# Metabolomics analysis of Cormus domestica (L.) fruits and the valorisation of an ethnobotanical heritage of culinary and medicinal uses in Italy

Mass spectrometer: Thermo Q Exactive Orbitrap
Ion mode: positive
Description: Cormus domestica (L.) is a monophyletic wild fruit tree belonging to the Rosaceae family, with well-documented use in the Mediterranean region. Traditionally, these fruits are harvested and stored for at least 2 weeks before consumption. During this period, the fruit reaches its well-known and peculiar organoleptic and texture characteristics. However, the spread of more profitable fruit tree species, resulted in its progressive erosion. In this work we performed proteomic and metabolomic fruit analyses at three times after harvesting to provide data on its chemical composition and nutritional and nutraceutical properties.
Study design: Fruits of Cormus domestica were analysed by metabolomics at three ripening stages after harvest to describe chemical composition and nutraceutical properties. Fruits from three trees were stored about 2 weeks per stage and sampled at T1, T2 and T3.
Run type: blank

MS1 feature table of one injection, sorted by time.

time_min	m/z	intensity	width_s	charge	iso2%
12.61	125.0959	3.1e5	2	-	-
12.61	287.1323	3.0e5	4	-	-
12.61	363.9292	2.9e5	4	-	-
12.61	116.1068	2.5e6	20	-	-
12.61	498.9005	2.2e6	96	-	-
12.61	149.0230	1.7e6	14	-	-
12.61	89.1152	9.3e5	110	-	-
12.61	696.8457	7.4e5	86	-	-
12.61	279.0930	7.2e5	120	-	-
12.61	242.9251	6.8e5	77	-	-
12.61	84.0806	6.1e5	7	-	-
12.61	217.0467	4.6e5	57	-	-
12.61	314.9309	3.8e5	4	-	-
12.61	116.9478	3.6e5	13	-	-
12.61	299.1463	3.0e5	4	-	-
12.61	110.0598	2.9e5	3	-	-
12.61	262.9924	2.8e5	2	-	-
12.61	584.8370	2.8e5	3	-	-
12.62	209.0781	6.9e5	121	-	-
12.62	193.0553	6.1e5	60	-	-
12.62	442.3003	5.1e5	27	-	-
12.62	205.0861	4.0e5	22	-	-
12.62	104.0704	3.7e5	4	-	-
12.62	379.2450	3.5e5	7	-	-
12.62	381.2968	3.3e5	2	-	-
12.62	301.0749	8.0e5	103	-	-
12.62	137.0571	4.0e5	4	-	-
12.62	172.0941	3.8e5	7	-	-
12.62	346.8801	3.3e5	3	-	-
12.62	211.1438	2.8e5	3	-	-
12.63	197.0781	1.1e6	116	-	-
12.63	353.1450	9.5e5	110	-	-
12.63	171.0624	5.5e5	104	-	-
12.63	197.1282	4.2e5	17	-	-
12.63	104.1068	3.9e5	10	-	-
12.63	161.9856	3.8e5	4	-	-
12.63	230.9660	3.5e5	6	-	-
12.63	134.9803	3.1e5	3	-	-
12.63	283.1511	3.0e5	3	-	-
12.63	176.9223	8.0e5	99	-	-
